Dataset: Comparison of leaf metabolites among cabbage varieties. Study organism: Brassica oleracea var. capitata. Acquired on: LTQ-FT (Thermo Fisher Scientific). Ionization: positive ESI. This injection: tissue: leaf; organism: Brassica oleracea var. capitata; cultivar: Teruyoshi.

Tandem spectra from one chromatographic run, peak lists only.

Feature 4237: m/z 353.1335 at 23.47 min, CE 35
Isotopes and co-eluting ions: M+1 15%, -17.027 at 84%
129.1283 ... 100, 130.1265 ... 5, 163.1753 ... 5, 189.1204 ... 6, 207.0039 ... 7, 289.7443 ... 4, 307.2946 ... 5, 308.1054 ... 35, 324.9517 ... 4, 334.3315 ... 4, 335.1246 ... 30, 336.0294 ... 96, 336.9704 ... 4, 337.8960 ... 6

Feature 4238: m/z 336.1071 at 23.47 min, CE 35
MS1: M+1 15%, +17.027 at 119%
160.0573 ... 100

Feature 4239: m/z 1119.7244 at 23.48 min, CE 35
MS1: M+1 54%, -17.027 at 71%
795.5741 ... 10, 877.4969 ... 100, 913.3976 ... 9, 920.1724 ... 40, 935.6566 ... 84, 1008.8979 ... 32, 1091.5161 ... 39

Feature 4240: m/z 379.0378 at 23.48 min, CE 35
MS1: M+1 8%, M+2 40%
310.0022 ... 31, 310.9840 ... 100

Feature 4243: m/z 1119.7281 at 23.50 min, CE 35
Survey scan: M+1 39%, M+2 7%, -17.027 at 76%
396.0994 ... 61, 859.3424 ... 47, 957.3025 ... 100, 962.8114 ... 24, 1038.9432 ... 51, 1076.0167 ... 49

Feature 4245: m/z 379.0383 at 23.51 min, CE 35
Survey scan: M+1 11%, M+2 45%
310.0298 ... 38, 310.9643 ... 100

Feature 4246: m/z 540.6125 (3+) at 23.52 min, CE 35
327.3444 ... 28, 364.9335 ... 32, 367.6591 ... 20, 377.2986 ... 58, 397.0687 ... 31, 407.9881 ... 24, 409.6403 ... 22, 493.9225 ... 68, 495.1454 ... 23, 522.1265 ... 78, 530.2805 ... 46, 676.6467 ... 41, 736.4578 ... 100, 784.1374 ... 20

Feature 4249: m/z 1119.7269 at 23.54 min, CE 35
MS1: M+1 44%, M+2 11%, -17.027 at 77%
957.4961 ... 100

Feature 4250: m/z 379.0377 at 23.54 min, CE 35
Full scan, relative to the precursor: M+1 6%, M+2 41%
309.9805 ... 34, 311.0582 ... 100

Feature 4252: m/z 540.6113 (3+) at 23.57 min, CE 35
206.1817 ... 100, 223.3682 ... 59, 296.0980 ... 33, 317.3666 ... 43, 327.1401 ... 78, 365.3684 ... 29, 481.5427 ... 28, 494.2844 ... 53, 495.9644 ... 36, 512.0875 ... 24, 523.6432 ... 52, 542.2983 ... 38, 680.1802 ... 87, 736.5308 ... 63

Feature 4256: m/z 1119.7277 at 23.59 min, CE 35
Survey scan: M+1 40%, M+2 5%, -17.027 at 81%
487.2778 ... 11, 663.9257 ... 36, 683.7368 ... 5, 763.5889 ... 31, 777.5272 ... 27, 806.3257 ... 22, 843.0402 ... 96, 1096.0548 ... 100, 1100.6023 ... 24

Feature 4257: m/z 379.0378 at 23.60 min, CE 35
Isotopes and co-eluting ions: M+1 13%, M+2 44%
309.9858 ... 29, 310.9816 ... 100

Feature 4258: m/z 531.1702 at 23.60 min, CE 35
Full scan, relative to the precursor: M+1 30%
175.1171 ... 14, 207.1317 ... 69, 291.2958 ... 3, 351.1272 ... 25, 369.0919 ... 100

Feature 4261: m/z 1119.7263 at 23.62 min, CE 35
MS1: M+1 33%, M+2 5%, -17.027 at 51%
462.2133 ... 10, 795.1989 ... 100, 828.1915 ... 17, 853.3445 ... 44, 925.5286 ... 27, 1053.1417 ... 33, 1063.1926 ... 77, 1102.0916 ... 32

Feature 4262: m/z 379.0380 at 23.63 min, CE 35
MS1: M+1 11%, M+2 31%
309.9738 ... 32, 310.9717 ... 100

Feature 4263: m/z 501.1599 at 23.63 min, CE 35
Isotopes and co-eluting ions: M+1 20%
145.1286 ... 6, 177.1294 ... 96, 195.1586 ... 3, 321.1479 ... 27, 339.0867 ... 100

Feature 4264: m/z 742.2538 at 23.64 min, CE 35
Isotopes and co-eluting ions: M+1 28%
339.0974 ... 47, 345.4287 ... 42, 480.9938 ... 24, 501.0710 ... 38, 530.4418 ... 26, 560.9716 ... 30, 607.5255 ... 24, 608.5602 ... 36, 610.3572 ... 29, 612.0706 ... 32, 627.6768 ... 31, 665.9871 ... 44, 687.3810 ... 38, 724.1342 ... 100

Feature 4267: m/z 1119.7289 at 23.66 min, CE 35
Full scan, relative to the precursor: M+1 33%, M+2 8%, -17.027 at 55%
372.3618 ... 17, 597.0173 ... 48, 752.0660 ... 33, 877.7872 ... 24, 985.7861 ... 33, 1034.7971 ... 23, 1075.6270 ... 100, 1085.2759 ... 87, 1093.4457 ... 14

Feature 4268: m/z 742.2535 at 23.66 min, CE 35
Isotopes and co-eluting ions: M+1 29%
339.1704 ... 29, 500.9510 ... 91, 554.5567 ... 26, 577.3108 ... 23, 579.5257 ... 27, 580.5448 ... 26, 655.0966 ... 30, 670.9547 ... 100, 683.6833 ... 62, 685.7877 ... 29, 689.2717 ... 26, 693.2227 ... 29, 723.9319 ... 24, 724.6066 ... 42

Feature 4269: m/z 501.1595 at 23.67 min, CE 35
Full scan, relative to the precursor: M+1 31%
145.0687 ... 6, 177.1070 ... 100, 321.0800 ... 29, 339.0175 ... 88

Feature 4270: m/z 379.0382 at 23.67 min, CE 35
309.9819 ... 31, 310.9570 ... 100

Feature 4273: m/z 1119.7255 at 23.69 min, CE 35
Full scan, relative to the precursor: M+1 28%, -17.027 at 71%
811.6921 ... 46, 839.3320 ... 43, 847.2264 ... 14, 930.7101 ... 19, 971.5233 ... 65, 1007.2445 ... 17, 1038.5981 ... 100, 1080.3478 ... 23, 1083.3440 ... 33, 1092.8120 ... 20

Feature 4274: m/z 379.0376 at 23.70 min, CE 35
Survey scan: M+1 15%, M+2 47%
310.0848 ... 38, 310.9975 ... 100

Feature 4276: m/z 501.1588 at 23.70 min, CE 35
145.1000 ... 5, 177.0656 ... 100, 261.0386 ... 4, 321.0399 ... 24, 339.0197 ... 83, 342.1893 ... 3

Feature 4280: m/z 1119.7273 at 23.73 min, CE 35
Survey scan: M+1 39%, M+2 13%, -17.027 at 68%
657.3770 ... 55, 811.1285 ... 100, 896.9177 ... 22, 906.3213 ... 22, 926.6250 ... 40, 935.2551 ... 40, 937.1906 ... 79, 1090.9656 ... 45, 1096.0676 ... 87, 1096.9502 ... 62, 1101.7061 ... 55

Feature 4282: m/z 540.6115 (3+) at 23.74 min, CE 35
307.1859 ... 29, 366.9606 ... 44, 386.0811 ... 25, 404.9702 ... 29, 428.7422 ... 45, 476.2310 ... 44, 480.2776 ... 56, 503.3022 ... 29, 512.2661 ... 87, 522.1776 ... 38, 528.7983 ... 98, 582.8570 ... 100, 717.9803 ... 36, 736.7134 ... 60

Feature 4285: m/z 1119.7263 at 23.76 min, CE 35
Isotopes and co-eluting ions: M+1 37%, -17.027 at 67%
353.3780 ... 40, 515.5211 ... 29, 697.3609 ... 48, 876.4496 ... 44, 934.9200 ... 84, 954.9675 ... 23, 991.9044 ... 31, 1033.5531 ... 100

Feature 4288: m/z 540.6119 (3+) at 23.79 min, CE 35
272.4276 ... 34, 329.3575 ... 35, 348.1191 ... 41, 360.9662 ... 40, 407.6129 ... 34, 412.0289 ... 46, 441.0685 ... 53, 467.3344 ... 59, 487.7294 ... 67, 497.7531 ... 100, 513.2479 ... 36, 523.0777 ... 54, 746.5975 ... 44, 1136.6372 ... 52

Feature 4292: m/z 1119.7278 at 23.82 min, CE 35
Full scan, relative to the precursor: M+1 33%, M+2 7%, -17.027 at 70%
763.6868 ... 10, 879.2948 ... 27, 948.5637 ... 41, 952.2084 ... 67, 973.2117 ... 100, 982.6125 ... 42, 985.6705 ... 27

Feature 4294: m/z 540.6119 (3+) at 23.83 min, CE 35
186.9700 ... 15, 378.8629 ... 14, 476.6564 ... 24, 495.3721 ... 13, 499.7929 ... 23, 509.7197 ... 21, 523.3697 ... 39, 526.2039 ... 18, 670.5790 ... 15, 679.7767 ... 14, 722.6606 ... 12, 736.2957 ... 100, 736.9171 ... 38, 921.3165 ... 16

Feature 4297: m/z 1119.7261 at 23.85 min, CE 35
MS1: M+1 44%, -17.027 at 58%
631.9507 ... 37, 1004.6104 ... 37, 1082.7543 ... 33, 1100.9419 ... 100

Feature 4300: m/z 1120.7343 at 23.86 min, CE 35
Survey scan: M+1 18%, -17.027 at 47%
734.3252 ... 34, 747.3198 ... 17, 815.3763 ... 17, 836.5933 ... 35, 877.8534 ... 37, 889.7804 ... 58, 958.4493 ... 20, 970.1263 ... 14, 989.8323 ... 69, 1007.6967 ... 64, 1015.7833 ... 36, 1029.1802 ... 23, 1093.6826 ... 100, 1101.9625 ... 20

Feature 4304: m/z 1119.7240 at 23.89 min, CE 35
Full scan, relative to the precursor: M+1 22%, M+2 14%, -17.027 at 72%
957.2006 ... 100, 1000.6349 ... 50, 1037.3993 ... 99

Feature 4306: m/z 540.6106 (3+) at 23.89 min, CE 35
283.2093 ... 27, 325.2670 ... 56, 388.3244 ... 34, 407.7372 ... 32, 417.1765 ... 27, 491.6855 ... 47, 495.0519 ... 44, 509.3560 ... 46, 511.8521 ... 25, 522.4567 ... 37, 531.7156 ... 57, 736.4123 ... 100, 739.1639 ... 30, 807.3011 ... 25

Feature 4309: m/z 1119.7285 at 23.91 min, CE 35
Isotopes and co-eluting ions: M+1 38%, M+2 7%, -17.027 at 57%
441.3864 ... 44, 638.6064 ... 22, 858.2130 ... 26, 936.6477 ... 40, 938.8734 ... 13, 954.6688 ... 33, 957.0039 ... 72, 963.9247 ... 23, 1065.5181 ... 51, 1086.5740 ... 100, 1087.2656 ... 21

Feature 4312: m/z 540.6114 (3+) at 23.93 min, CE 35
321.0718 ... 19, 334.5977 ... 19, 379.0595 ... 27, 436.2227 ... 26, 439.7823 ... 18, 506.2619 ... 17, 507.4351 ... 28, 522.2443 ... 21, 527.5552 ... 38, 528.7645 ... 100, 596.1220 ... 21, 668.6431 ... 43, 681.4891 ... 29, 736.6470 ... 46

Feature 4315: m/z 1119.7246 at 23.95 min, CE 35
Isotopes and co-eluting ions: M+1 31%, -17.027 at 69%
474.2372 ... 46, 608.5302 ... 24, 776.1445 ... 12, 795.2709 ... 26, 811.3818 ... 70, 813.1141 ... 16, 956.9971 ... 13, 1038.0203 ... 100

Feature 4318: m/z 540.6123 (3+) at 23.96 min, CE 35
314.1500 ... 12, 383.0767 ... 16, 433.7139 ... 26, 456.3505 ... 22, 468.2726 ... 13, 497.7962 ... 37, 510.1397 ... 17, 523.4511 ... 19, 524.4549 ... 30, 558.6533 ... 11, 568.1468 ... 16, 582.8299 ... 33, 736.5477 ... 100, 740.5978 ... 9

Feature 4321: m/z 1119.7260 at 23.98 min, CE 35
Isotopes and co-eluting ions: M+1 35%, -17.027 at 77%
406.1623 ... 35, 470.5148 ... 10, 651.9755 ... 23, 1030.1362 ... 13, 1076.4819 ... 58, 1091.9191 ... 10, 1096.6592 ... 100

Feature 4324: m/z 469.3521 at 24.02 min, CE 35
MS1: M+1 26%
184.1349 ... 59, 207.1374 ... 22, 281.1806 ... 22, 303.3778 ... 25, 306.1064 ... 20, 340.0335 ... 94, 346.2919 ... 29, 389.1062 ... 36, 393.9876 ... 66, 428.0366 ... 74, 434.4936 ... 42, 451.3655 ... 100, 452.4007 ... 34, 454.0490 ... 26

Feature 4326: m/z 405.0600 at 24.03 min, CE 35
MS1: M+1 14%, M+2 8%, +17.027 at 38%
129.9562 ... 100, 196.0092 ... 22, 207.2297 ... 39, 218.0496 ... 23, 259.9003 ... 29, 305.3329 ... 36, 325.1586 ... 74, 334.8364 ... 22, 349.1146 ... 34, 351.3560 ... 31, 386.3288 ... 48, 387.2501 ... 52, 389.2073 ... 22, 390.3005 ... 34

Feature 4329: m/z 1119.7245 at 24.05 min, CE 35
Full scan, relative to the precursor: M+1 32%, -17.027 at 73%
633.1493 ... 28, 957.5895 ... 16, 1036.4126 ... 100

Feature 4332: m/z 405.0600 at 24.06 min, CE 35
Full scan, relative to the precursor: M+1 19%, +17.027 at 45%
130.1739 ... 100, 162.1562 ... 90, 196.1436 ... 22, 207.1726 ... 19, 242.0729 ... 6, 247.2372 ... 34, 313.2286 ... 16, 321.0532 ... 9, 326.0462 ... 7, 369.2043 ... 32, 386.1962 ... 13, 387.1919 ... 46, 389.1257 ... 10, 396.1566 ... 33

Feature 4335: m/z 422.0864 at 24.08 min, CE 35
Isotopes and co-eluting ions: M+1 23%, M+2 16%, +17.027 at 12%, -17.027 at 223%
283.2212 ... 15, 284.8966 ... 19, 312.1158 ... 19, 319.3824 ... 14, 354.0152 ... 100, 362.9254 ... 15, 377.4584 ... 29, 380.9536 ... 17, 396.9875 ... 38, 399.4773 ... 20, 404.1418 ... 80, 405.0466 ... 24, 410.3886 ... 14, 413.2372 ... 25

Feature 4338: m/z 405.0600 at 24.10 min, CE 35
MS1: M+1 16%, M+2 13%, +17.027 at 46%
130.1237 ... 67, 207.0555 ... 23, 250.1891 ... 12, 251.2004 ... 9, 255.0051 ... 8, 324.8633 ... 100, 341.2709 ... 12, 350.8283 ... 13, 369.2618 ... 8, 377.0965 ... 12, 387.1759 ... 25, 388.2593 ... 9, 389.3234 ... 12, 390.0239 ... 8

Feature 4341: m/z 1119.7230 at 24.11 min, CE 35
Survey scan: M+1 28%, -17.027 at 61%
314.0056 ... 9, 830.1798 ... 100, 917.0981 ... 25, 960.3783 ... 57, 998.1930 ... 63, 1005.5977 ... 14, 1069.0251 ... 67, 1075.2332 ... 33

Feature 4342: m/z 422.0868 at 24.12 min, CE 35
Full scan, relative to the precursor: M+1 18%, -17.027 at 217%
133.1089 ... 23, 303.3208 ... 30, 324.2863 ... 26, 330.1907 ... 26, 339.9131 ... 14, 349.3127 ... 44, 350.8038 ... 20, 353.9945 ... 71, 376.1214 ... 99, 377.0973 ... 43, 381.0471 ... 63, 385.8711 ... 15, 392.2243 ... 17, 410.3152 ... 100

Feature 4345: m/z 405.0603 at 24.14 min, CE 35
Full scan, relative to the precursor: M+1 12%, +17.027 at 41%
130.1601 ... 27, 144.1251 ... 11, 282.1366 ... 10, 307.2494 ... 16, 318.3482 ... 17, 324.8097 ... 21, 350.2151 ... 16, 361.0412 ... 8, 368.2293 ... 20, 377.2451 ... 14, 387.2282 ... 57, 388.0040 ... 11, 396.3497 ... 100, 397.6869 ... 25

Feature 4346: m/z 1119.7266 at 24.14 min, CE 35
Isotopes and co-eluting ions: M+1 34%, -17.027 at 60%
701.2097 ... 20, 800.2865 ... 45, 877.7612 ... 44, 908.3181 ... 100, 1020.5454 ... 51, 1022.9941 ... 49, 1075.9908 ... 62

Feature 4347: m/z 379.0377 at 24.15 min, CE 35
309.9552 ... 33, 310.9706 ... 100

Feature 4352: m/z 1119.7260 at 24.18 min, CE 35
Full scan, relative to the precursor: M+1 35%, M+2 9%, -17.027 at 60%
502.6006 ... 20, 664.2198 ... 38, 746.6302 ... 72, 776.3486 ... 100, 874.4709 ... 28, 1057.7349 ... 71, 1101.0170 ... 39

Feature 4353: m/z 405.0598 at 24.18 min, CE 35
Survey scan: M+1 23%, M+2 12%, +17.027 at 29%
130.0240 ... 29, 300.2594 ... 31, 304.2440 ... 20, 319.6692 ... 49, 340.1791 ... 28, 345.2289 ... 28, 346.3185 ... 18, 348.3195 ... 33, 359.0898 ... 18, 360.2169 ... 22, 373.2411 ... 22, 384.1040 ... 25, 387.0927 ... 100, 396.1838 ... 21

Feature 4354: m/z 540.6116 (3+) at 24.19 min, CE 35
302.2860 ... 19, 376.1540 ... 20, 412.1750 ... 40, 419.0668 ... 18, 467.9934 ... 40, 470.7431 ... 59, 485.5052 ... 14, 490.9706 ... 65, 493.4269 ... 33, 512.2114 ... 26, 513.2851 ... 13, 522.5213 ... 100, 658.9261 ... 72, 736.1914 ... 86

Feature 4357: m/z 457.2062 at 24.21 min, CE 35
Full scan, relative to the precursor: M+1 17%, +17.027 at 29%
133.1394 ... 8, 191.1801 ... 36, 209.0908 ... 14, 403.0077 ... 4, 420.9428 ... 21, 438.9604 ... 100

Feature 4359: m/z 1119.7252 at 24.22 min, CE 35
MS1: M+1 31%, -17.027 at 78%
733.3793 ... 52, 762.8398 ... 20, 875.5377 ... 76, 935.2456 ... 72, 960.5199 ... 22, 991.9297 ... 100, 1014.0000 ... 37, 1101.5129 ... 18

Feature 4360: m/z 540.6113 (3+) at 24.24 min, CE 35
274.2606 ... 67, 309.9903 ... 56, 323.9306 ... 52, 408.0964 ... 46, 424.2921 ... 90, 462.1175 ... 96, 475.9449 ... 79, 483.0181 ... 70, 485.8757 ... 75, 497.9398 ... 66, 522.7482 ... 74, 574.4014 ... 100, 631.9308 ... 44, 671.4144 ... 52

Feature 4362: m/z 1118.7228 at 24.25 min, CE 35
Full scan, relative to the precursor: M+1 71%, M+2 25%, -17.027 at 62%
647.3436 ... 33, 736.1429 ... 98, 826.8898 ... 49, 956.3573 ... 50, 998.9075 ... 39, 1021.9927 ... 100, 1073.9387 ... 11, 1075.2729 ... 41

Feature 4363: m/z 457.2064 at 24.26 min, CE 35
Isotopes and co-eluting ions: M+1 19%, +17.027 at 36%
133.1740 ... 10, 209.0587 ... 14, 403.1419 ... 4, 420.9919 ... 22, 438.9343 ... 100

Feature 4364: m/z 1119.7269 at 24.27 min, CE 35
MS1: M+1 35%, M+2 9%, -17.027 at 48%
444.9378 ... 50, 477.0325 ... 18, 606.5707 ... 23, 664.5187 ... 43, 863.3859 ... 100, 895.5664 ... 39

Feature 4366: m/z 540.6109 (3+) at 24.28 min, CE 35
174.0225 ... 34, 392.9206 ... 60, 395.7352 ... 100, 399.3622 ... 44, 411.0654 ... 40, 446.9514 ... 55, 458.1257 ... 47, 471.8216 ... 83, 491.3509 ... 93, 508.4848 ... 58, 521.8597 ... 72, 607.3887 ... 33, 736.2665 ... 49, 737.0360 ... 46

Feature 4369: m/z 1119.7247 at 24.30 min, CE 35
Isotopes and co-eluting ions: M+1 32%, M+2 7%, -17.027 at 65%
330.1845 ... 46, 369.4183 ... 41, 616.7728 ... 55, 617.4900 ... 100, 618.1332 ... 48, 668.2463 ... 22, 884.8051 ... 47, 894.8263 ... 39, 911.6830 ... 42, 926.8737 ... 60, 1027.5204 ... 38, 1048.7445 ... 50, 1073.4795 ... 57, 1098.1570 ... 42

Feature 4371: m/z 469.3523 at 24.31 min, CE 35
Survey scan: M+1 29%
284.6974 ... 37, 302.2953 ... 16, 330.2099 ... 35, 339.9589 ... 100, 374.7512 ... 28, 394.0699 ... 30, 397.3707 ... 22, 405.2006 ... 21, 423.2306 ... 54, 433.0341 ... 38, 437.3121 ... 57, 450.7792 ... 46, 451.5066 ... 73, 459.8196 ... 30

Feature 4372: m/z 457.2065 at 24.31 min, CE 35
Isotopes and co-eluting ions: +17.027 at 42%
137.1418 ... 6, 191.1433 ... 62, 209.0514 ... 36, 295.0841 ... 3, 368.8956 ... 3, 386.3190 ... 6, 395.4326 ... 3, 402.9542 ... 4, 418.2519 ... 4, 421.0902 ... 20, 438.9892 ... 100, 440.9295 ... 4, 445.7799 ... 8

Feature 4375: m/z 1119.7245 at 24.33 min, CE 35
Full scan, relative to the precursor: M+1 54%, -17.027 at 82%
776.8135 ... 86, 939.6127 ... 71, 972.5850 ... 90, 1092.2246 ... 84, 1101.7494 ... 100

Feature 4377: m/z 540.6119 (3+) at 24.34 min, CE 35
213.5172 ... 17, 291.9658 ... 28, 337.1582 ... 15, 387.7911 ... 20, 419.2181 ... 13, 440.8909 ... 13, 477.5145 ... 31, 503.5840 ... 33, 521.9911 ... 14, 522.6400 ... 30, 525.2784 ... 39, 531.6334 ... 14, 583.2981 ... 23, 736.4976 ... 100

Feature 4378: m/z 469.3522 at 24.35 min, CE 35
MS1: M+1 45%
298.2028 ... 77, 298.8112 ... 18, 322.8024 ... 34, 340.1147 ... 100, 389.0841 ... 20, 394.0449 ... 25, 404.7156 ... 15, 406.4271 ... 15, 419.1947 ... 11, 422.9111 ... 16, 430.4967 ... 14, 451.0722 ... 28, 454.3774 ... 35, 460.6575 ... 43

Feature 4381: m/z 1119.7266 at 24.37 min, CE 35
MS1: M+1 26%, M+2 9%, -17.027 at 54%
893.8864 ... 33, 913.6703 ... 46, 1009.9373 ... 100

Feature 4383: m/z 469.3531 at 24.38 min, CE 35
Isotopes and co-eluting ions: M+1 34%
265.3257 ... 25, 276.3130 ... 32, 277.3026 ... 22, 284.2037 ... 32, 317.7237 ... 14, 340.0403 ... 24, 395.1872 ... 16, 409.3558 ... 24, 411.0903 ... 45, 420.6815 ... 36, 422.8888 ... 27, 442.1461 ... 25, 451.1301 ... 100, 453.4387 ... 26

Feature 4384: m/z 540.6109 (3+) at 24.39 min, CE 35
474.8536 ... 11, 491.1013 ... 16, 492.5395 ... 8, 497.9998 ... 15, 510.1453 ... 17, 522.4142 ... 13, 523.0247 ... 13, 524.6741 ... 13, 627.2599 ... 9, 679.9047 ... 14, 728.3963 ... 10, 736.2534 ... 100, 736.8682 ... 65, 737.5656 ... 8

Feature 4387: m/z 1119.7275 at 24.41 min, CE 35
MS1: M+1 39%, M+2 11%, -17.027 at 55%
588.6294 ... 64, 666.4609 ... 84, 828.2717 ... 100, 1062.8375 ... 76

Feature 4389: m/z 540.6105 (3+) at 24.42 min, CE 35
179.2376 ... 31, 305.3140 ... 26, 310.2078 ... 28, 383.1750 ... 27, 413.2617 ... 30, 419.9716 ... 33, 448.6561 ... 29, 504.4928 ... 40, 505.4067 ... 62, 514.9210 ... 49, 522.3725 ... 100, 525.4362 ... 45, 736.4053 ... 26, 1193.8241 ... 35

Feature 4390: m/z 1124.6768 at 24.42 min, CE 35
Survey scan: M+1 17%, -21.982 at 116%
863.4952 ... 4, 994.5261 ... 9, 995.5966 ... 7, 1037.6599 ... 4, 1038.7742 ... 3, 1065.6249 ... 100, 1066.6580 ... 97, 1095.6228 ... 3, 1105.6514 ... 23, 1106.5828 ... 25

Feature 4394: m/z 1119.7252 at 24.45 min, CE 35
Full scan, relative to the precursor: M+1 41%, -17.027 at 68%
608.1987 ... 41, 649.2506 ... 18, 744.1813 ... 41, 749.5341 ... 57, 956.8495 ... 64, 1016.8811 ... 47, 1021.0847 ... 35, 1109.7502 ... 100

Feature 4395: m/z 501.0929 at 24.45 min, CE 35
242.9913 ... 7, 371.9965 ... 100, 426.0603 ... 4

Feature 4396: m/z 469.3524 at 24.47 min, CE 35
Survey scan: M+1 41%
282.9687 ... 14, 286.9133 ... 19, 335.1471 ... 33, 340.0579 ... 100, 371.3123 ... 14, 378.7968 ... 20, 412.8025 ... 21, 430.6790 ... 18, 435.0414 ... 19, 441.4467 ... 24, 450.9123 ... 16, 451.9590 ... 15, 453.8570 ... 34, 460.0938 ... 33

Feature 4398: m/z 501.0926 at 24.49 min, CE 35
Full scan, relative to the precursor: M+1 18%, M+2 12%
243.0738 ... 7, 371.9945 ... 100, 426.0299 ... 4

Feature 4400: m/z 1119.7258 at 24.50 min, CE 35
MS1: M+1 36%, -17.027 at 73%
741.6315 ... 86, 957.0005 ... 100, 986.7729 ... 86, 1008.6483 ... 56, 1055.8057 ... 29

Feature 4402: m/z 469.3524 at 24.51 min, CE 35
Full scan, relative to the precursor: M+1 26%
211.1481 ... 13, 247.2736 ... 19, 308.3676 ... 15, 339.8698 ... 100, 343.0400 ... 33, 410.1016 ... 19, 412.8957 ... 21, 423.2662 ... 18, 424.4948 ... 31, 428.0843 ... 18, 449.1926 ... 15, 450.6832 ... 21, 451.6568 ... 80, 453.0746 ... 21

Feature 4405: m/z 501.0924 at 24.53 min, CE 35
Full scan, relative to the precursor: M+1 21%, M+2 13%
243.0037 ... 8, 372.0165 ... 100, 426.0398 ... 3

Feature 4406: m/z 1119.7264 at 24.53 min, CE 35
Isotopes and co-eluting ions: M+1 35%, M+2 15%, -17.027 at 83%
663.3865 ... 39, 763.4536 ... 11, 795.3915 ... 41, 884.0032 ... 10, 925.4344 ... 100, 957.0887 ... 52, 1065.6376 ... 40, 1102.0806 ... 9

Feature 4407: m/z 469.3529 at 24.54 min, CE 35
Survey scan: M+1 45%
208.2319 ... 22, 237.1985 ... 12, 295.2215 ... 13, 310.1949 ... 11, 320.3376 ... 12, 331.3814 ... 21, 340.0802 ... 73, 350.2245 ... 10, 360.3165 ... 14, 404.4088 ... 22, 406.2381 ... 10, 408.9368 ... 19, 411.9096 ... 26, 451.1140 ... 100

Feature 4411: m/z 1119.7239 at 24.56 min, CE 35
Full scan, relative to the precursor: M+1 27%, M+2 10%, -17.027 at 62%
413.1248 ... 7, 759.4299 ... 7, 925.2985 ... 19, 988.1074 ... 39, 1004.9768 ... 22, 1010.3569 ... 71, 1072.3462 ... 100, 1092.1431 ... 15, 1101.3369 ... 14

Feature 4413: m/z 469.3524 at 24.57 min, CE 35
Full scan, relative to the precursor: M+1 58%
247.9007 ... 39, 269.1788 ... 33, 277.0437 ... 41, 340.0999 ... 94, 365.1640 ... 23, 379.1813 ... 29, 380.8781 ... 23, 388.8261 ... 28, 391.4024 ... 33, 396.6769 ... 25, 399.0482 ... 23, 451.1998 ... 100, 454.0072 ... 24, 462.7528 ... 78

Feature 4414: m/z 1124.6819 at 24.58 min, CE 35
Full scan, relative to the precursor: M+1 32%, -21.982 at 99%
994.6035 ... 6, 995.6738 ... 7, 1037.7109 ... 3, 1038.6462 ... 4, 1065.6687 ... 78, 1066.6603 ... 100, 1096.6394 ... 4, 1105.6455 ... 18, 1106.6262 ... 27

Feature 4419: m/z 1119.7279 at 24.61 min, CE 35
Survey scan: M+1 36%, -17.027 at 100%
663.8549 ... 52, 895.1599 ... 8, 912.5502 ... 17, 936.5082 ... 40, 979.3860 ... 16, 992.7336 ... 32, 1007.4977 ... 14, 1091.7737 ... 34, 1097.5293 ... 100, 1101.3606 ... 8

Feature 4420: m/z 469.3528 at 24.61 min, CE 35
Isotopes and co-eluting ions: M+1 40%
177.0936 ... 36, 210.9151 ... 19, 292.2402 ... 28, 322.9958 ... 32, 340.1042 ... 89, 341.1381 ... 21, 352.1889 ... 43, 372.2105 ... 33, 425.4718 ... 78, 428.0564 ... 20, 451.3792 ... 100, 452.1900 ... 62, 460.1744 ... 79, 461.1190 ... 38

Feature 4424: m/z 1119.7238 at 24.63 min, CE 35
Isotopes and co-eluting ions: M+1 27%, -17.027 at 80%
394.7576 ... 92, 788.1328 ... 100, 828.2416 ... 51, 909.5497 ... 91, 921.3081 ... 29, 925.0817 ... 76, 988.6475 ... 82, 1004.2360 ... 54, 1076.1697 ... 80

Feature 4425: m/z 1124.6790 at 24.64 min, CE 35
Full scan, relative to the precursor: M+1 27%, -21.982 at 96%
994.5825 ... 7, 995.7170 ... 7, 1038.7035 ... 3, 1065.6935 ... 80, 1066.6499 ... 100, 1095.6300 ... 3, 1096.6428 ... 3, 1105.6661 ... 19, 1106.6074 ... 25

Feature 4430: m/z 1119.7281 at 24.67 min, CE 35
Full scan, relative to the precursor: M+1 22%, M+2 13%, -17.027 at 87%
536.5993 ... 47, 570.8393 ... 32, 632.1035 ... 100, 744.6516 ... 33, 810.7816 ... 40, 877.5494 ... 15, 930.3739 ... 24, 955.5587 ... 13, 990.2803 ... 33, 999.9382 ... 47, 1091.9475 ... 17

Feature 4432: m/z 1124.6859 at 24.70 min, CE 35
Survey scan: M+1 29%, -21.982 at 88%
994.5836 ... 8, 995.5881 ... 6, 1038.7383 ... 4, 1065.6741 ... 100, 1066.6504 ... 95, 1095.6936 ... 4, 1096.7307 ... 3, 1105.6681 ... 22, 1106.6550 ... 26

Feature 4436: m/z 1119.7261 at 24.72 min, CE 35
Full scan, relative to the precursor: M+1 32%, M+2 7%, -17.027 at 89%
646.2513 ... 7, 659.8895 ... 26, 796.2776 ... 11, 810.5765 ... 100, 836.3457 ... 6, 895.2812 ... 7, 970.8593 ... 60, 1075.8424 ... 11
